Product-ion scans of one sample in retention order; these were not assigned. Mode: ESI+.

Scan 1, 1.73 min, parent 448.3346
71.0870 4 / 88.1137 6 / 89.0610 6 / 133.0850 17 / 177.1082 4 / 177.1178 5 / 221.1356 3 / 243.1484 4 /
328.0188 3 / 331.1833 3 / 340.2044 41 / 348.7246 18 / 403.2366 3 / 413.3320 4 / 431.1528 4 / 431.1708 4 /
431.2062 2 / 431.2173 4 / 431.2603 4 / 431.3243 2 / 439.8188 46 / 448.3390 100

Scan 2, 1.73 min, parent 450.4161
59.0635 4 / 60.0606 1 / 88.1133 69 / 100.1136 2 / 147.1127 1 / 265.1293 1 / 377.1120 1 / 387.3268 1 /
391.2952 1 / 415.2381 1 / 415.3258 2 / 432.3665 2 / 433.1299 3 / 433.1542 21 / 433.1945 1 / 433.2097 1 /
433.2478 1 / 433.3081 1 / 450.4142 100

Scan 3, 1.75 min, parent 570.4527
89.0600 2 / 119.0863 1 / 133.0860 5 / 177.1125 3 / 183.2096 1 / 184.0729 1 / 221.1366 1 / 227.2381 1 /
265.1642 1 / 271.2651 1 / 283.1804 1 / 315.2873 1 / 327.1986 1 / 353.2225 1 / 371.2248 16 / 511.2664 1 /
511.2934 1 / 517.3927 1 / 535.4045 1 / 552.3013 1 / 553.4296 16 / 570.4562 100

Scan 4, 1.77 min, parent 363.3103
57.0733 3 / 59.0629 2 / 88.1119 6 / 89.0639 15 / 89.1171 2 / 91.0538 2 / 119.0927 2 / 125.1359 2 /
133.0651 4 / 133.0827 11 / 151.0961 11 / 177.1159 5 / 195.1233 80 / 195.1472 4 / 198.9780 6 / 205.1997 2 /
251.0457 17 / 262.1511 6 / 281.1764 10 / 303.1829 6 / 303.2195 39 / 363.3136 100

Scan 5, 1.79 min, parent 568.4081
104.1074 1 / 184.0728 20 / 492.3412 5 / 510.3539 100 / 533.4562 1 / 551.4390 1 / 568.4046 20

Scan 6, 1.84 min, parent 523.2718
59.0622 15 / 86.0970 3 / 104.1066 20 / 105.1106 5 / 125.0001 4 / 184.0731 100 / 185.0761 26 / 340.2938 5 /
359.1905 5 / 505.3467 54 / 505.4227 10 / 521.6871 4 / 523.2700 74

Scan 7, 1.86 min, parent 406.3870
59.0629 4 / 74.0966 1 / 88.1130 100 / 102.1300 2 / 131.0814 1 / 195.1198 5 / 197.0566 3 / 239.2381 2 /
261.0362 1 / 265.1213 4 / 281.0624 10 / 304.2102 1 / 305.2006 1 / 305.2203 3 / 319.2000 1 / 323.1750 5 /
323.2030 2 / 346.1999 1 / 388.3237 8 / 389.2906 5 / 389.3280 17 / 406.3833 46

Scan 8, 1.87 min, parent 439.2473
89.0603 2 / 107.0869 2 / 119.0853 3 / 129.0571 2 / 133.0651 5 / 133.0889 3 / 135.0805 9 / 159.1155 3 /
161.1305 3 / 177.1268 2 / 207.1015 5 / 239.1458 5 / 240.1523 4 / 263.1299 8 / 267.2835 3 / 305.1764 4 /
319.1922 62 / 320.2008 2 / 379.2155 12 / 421.2846 2 / 422.3544 25 / 439.2462 100

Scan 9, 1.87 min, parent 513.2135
104.1060 1 / 184.0736 4 / 185.0744 2 / 186.0782 3 / 250.9831 1 / 393.1755 2 / 457.1525 100 / 460.3875 1 /
495.3517 3 / 496.4095 2 / 513.2130 40

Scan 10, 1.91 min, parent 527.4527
89.0608 18 / 90.0646 4 / 133.0856 32 / 134.0888 11 / 177.1121 15 / 178.1164 7 / 221.1368 5 / 222.1436 3 /
239.1507 4 / 240.1505 2 / 283.1755 5 / 284.1799 4 / 327.2019 84 / 328.2057 100 / 454.1278 3 / 510.1914 8 /
510.4087 38 / 525.7664 2

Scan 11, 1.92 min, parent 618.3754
87.0957 1 / 88.1133 21 / 119.0885 1 / 263.1293 1 / 397.2007 1 / 411.1895 1 / 451.2258 1 / 474.2652 3 /
531.2760 4 / 533.3401 10 / 559.1696 2 / 601.4456 1 / 616.4163 1 / 618.3773 100

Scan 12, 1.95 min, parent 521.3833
171.1163 2 / 184.0737 4 / 195.0422 3 / 213.0516 5 / 257.0575 3 / 259.0138 9 / 313.1189 8 / 313.1336 2 /
314.1246 11 / 405.3729 3 / 409.1182 3 / 447.1850 3 / 448.1943 30 / 465.1825 27 / 467.3870 5 / 473.2668 3 /
485.3990 3 / 503.4094 22 / 504.2583 100 / 510.3549 15 / 512.8707 3 / 521.3840 11

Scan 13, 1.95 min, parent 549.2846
119.0859 24 / 120.0895 9 / 133.0649 5 / 134.0684 2 / 236.1507 1 / 263.1280 6 / 264.1303 4 / 307.1168 2 /
308.1219 2 / 377.0928 2 / 397.2010 4 / 398.2053 9 / 411.1827 2 / 412.1828 4 / 433.1491 1 / 489.2160 2 /
490.2375 1 / 531.2721 2 / 532.2772 100

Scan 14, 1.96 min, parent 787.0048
104.1091 2 / 473.2658 21 / 510.3481 9 / 510.3693 3 / 530.6320 2 / 532.3376 100 / 533.3378 7 / 554.2590 2 /
787.0115 24

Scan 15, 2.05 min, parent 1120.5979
59.0624 2 / 531.2751 3 / 589.3255 77 / 590.3312 100 / 618.3740 2 / 630.3802 2 / 631.3801 7 / 632.3836 10 /
1120.5952 16

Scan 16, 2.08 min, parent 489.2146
117.0103 1 / 129.0104 2 / 147.0207 15 / 165.0300 2 / 175.0154 3 / 241.0638 4 / 244.9954 1 / 254.9795 1 /
321.0293 44 / 347.0736 1 / 377.0927 100 / 433.1546 63 / 489.2191 65

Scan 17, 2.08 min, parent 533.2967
119.0855 100 / 120.0886 54 / 121.0918 10 / 133.0632 18 / 134.0689 10 / 135.0820 6 / 235.1485 4 / 236.1544 5 /
237.1631 10 / 238.1696 3 / 263.1256 5 / 264.1297 5 / 265.1373 6 / 308.1216 5 / 309.1251 7 / 397.2011 4 /
398.2077 12 / 399.2120 18 / 411.1900 3 / 412.1833 10 / 413.1853 16 / 474.2764 5

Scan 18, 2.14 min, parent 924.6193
133.0846 1 / 195.1220 26 / 377.3264 60 / 394.3526 100 / 531.2722 5 / 548.3058 1 / 553.2524 2 / 553.2734 1 /
554.2604 4 / 924.6197 17

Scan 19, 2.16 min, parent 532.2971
91.0549 2 / 104.1073 2 / 117.0682 2 / 119.0856 100 / 120.0886 38 / 133.0646 20 / 134.0682 8 / 235.1479 3 /
236.1504 5 / 243.1010 3 / 244.1055 3 / 263.1277 7 / 264.1297 6 / 307.1172 7 / 308.1201 6 / 327.2920 2 /
397.1991 7 / 398.2036 18 / 411.1801 5 / 412.1823 15 / 473.2636 24 / 487.2353 2

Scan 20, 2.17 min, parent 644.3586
114.1026 4 / 119.0854 6 / 133.0863 6 / 235.1490 3 / 341.2994 4 / 435.3800 6 / 459.2795 31 / 461.3227 4 /
487.2793 4 / 531.2514 9 / 531.2778 28 / 532.2747 4 / 546.3563 17 / 584.2451 6 / 584.2993 5 / 584.3715 7 /
585.3031 5 / 585.3422 3 / 591.4440 5 / 603.2267 35 / 627.4749 10 / 644.3610 100

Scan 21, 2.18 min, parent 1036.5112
119.0869 4 / 263.1347 2 / 377.0889 1 / 397.2028 9 / 487.2477 2 / 506.3528 3 / 506.3738 4 / 531.2733 100 /
532.2698 5 / 532.3105 1 / 533.2862 2 / 547.3290 2 / 548.2972 28 / 553.2551 3 / 908.3594 3 / 951.6349 2 /
974.3265 2 / 976.4225 3 / 1000.6936 2 / 1036.5042 51

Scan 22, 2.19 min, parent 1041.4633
510.3638 10 / 511.3019 2 / 511.3592 12 / 511.3856 1 / 546.3267 2 / 546.3679 2 / 547.3357 3 / 547.3701 3 /
553.2571 100 / 555.2725 2 / 784.2388 3 / 920.3519 3 / 921.6369 3 / 981.3307 4 / 981.5319 2 / 981.5894 5 /
997.5506 2 / 1010.1409 2 / 1023.5235 2 / 1041.4525 53

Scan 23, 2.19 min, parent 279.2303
81.0691 2 / 88.1135 2 / 98.9755 33 / 121.0285 5 / 129.0699 2 / 136.9194 2 / 149.0230 100 / 158.9959 24 /
159.0322 23 / 167.0301 3 / 171.0324 3 / 173.0512 5 / 196.1070 4 / 201.0469 62 / 205.0852 11 / 219.0158 5 /
219.0542 8 / 219.0897 8 / 220.1092 3 / 237.1741 5 / 262.1534 2 / 279.2283 38

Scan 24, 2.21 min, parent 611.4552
184.0725 6 / 277.2080 1 / 278.2168 1 / 279.2265 4 / 280.2362 4 / 294.2617 2 / 295.1940 84 / 296.2101 2 /
313.2026 2 / 314.2423 1 / 355.2173 5 / 506.3560 3 / 524.3687 58 / 540.4388 1 / 551.3644 1 / 551.4344 100 /
553.2472 2 / 553.2673 1 / 558.4598 6 / 569.4575 2 / 576.4688 17 / 594.4778 14

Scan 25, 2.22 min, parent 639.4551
102.1303 1 / 109.0771 1 / 301.2144 1 / 331.1278 1 / 341.2336 1 / 353.1804 1 / 353.1978 1 / 361.2153 1 /
361.2333 1 / 377.0904 1 / 387.1856 1 / 433.1576 2 / 524.3660 3 / 566.2344 1 / 579.3466 1 / 579.4246 5 /
621.2837 1 / 621.4279 1 / 621.4568 2 / 622.3113 11 / 622.3468 1 / 639.4565 100

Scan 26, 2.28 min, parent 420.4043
83.0542 5 / 88.1134 100 / 111.0107 5 / 129.0169 12 / 129.0542 7 / 139.0006 16 / 147.0608 5 / 157.0125 11 /
171.1381 71 / 185.0817 24 / 213.0789 9 / 217.0347 5 / 239.2407 6 / 294.9976 9 / 325.0420 10 / 329.1616 25 /
361.2249 7 / 385.3022 51 / 402.3364 6 / 403.2310 14 / 403.3037 86 / 420.4026 89

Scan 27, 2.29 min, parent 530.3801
104.1087 3 / 119.0864 7 / 157.1033 3 / 161.0199 2 / 177.0908 3 / 185.0945 2 / 199.1130 3 / 201.0912 6 /
209.1014 1 / 227.1036 2 / 243.1053 1 / 245.1191 4 / 291.1767 3 / 319.1689 7 / 341.3052 2 / 361.1749 3 /
363.1957 2 / 379.1905 24 / 427.2766 3 / 471.3038 36 / 485.2164 2 / 530.3782 100

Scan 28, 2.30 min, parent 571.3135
59.0633 7 / 119.0822 1 / 133.0890 2 / 185.0921 1 / 215.1281 2 / 281.2462 3 / 371.2155 3 / 372.2353 4 /
413.2672 3 / 468.2348 2 / 487.2750 3 / 518.3911 2 / 518.4490 2 / 553.4768 1 / 554.3604 5 / 554.4385 1 /
571.3161 100

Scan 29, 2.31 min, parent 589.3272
59.0633 15 / 531.2772 1 / 546.3533 1 / 547.3492 1 / 587.4515 1 / 589.3257 100

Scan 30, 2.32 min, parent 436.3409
57.0699 2 / 71.0853 1 / 88.1128 2 / 91.0534 1 / 102.1311 2 / 113.1314 3 / 121.0254 1 / 149.0233 52 /
149.1369 1 / 167.0337 8 / 261.1538 6 / 263.2360 3 / 279.1578 10 / 281.2536 1 / 299.2675 2 / 353.2089 6 /
391.2885 54 / 395.2997 3 / 419.3013 4 / 419.3297 1 / 419.3514 1 / 436.3461 100

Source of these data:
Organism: Homo sapiens
Clinical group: scleroderma, high risk, normal pulmonary pressures
Material: plasma
Treatment: peak exercise
Method: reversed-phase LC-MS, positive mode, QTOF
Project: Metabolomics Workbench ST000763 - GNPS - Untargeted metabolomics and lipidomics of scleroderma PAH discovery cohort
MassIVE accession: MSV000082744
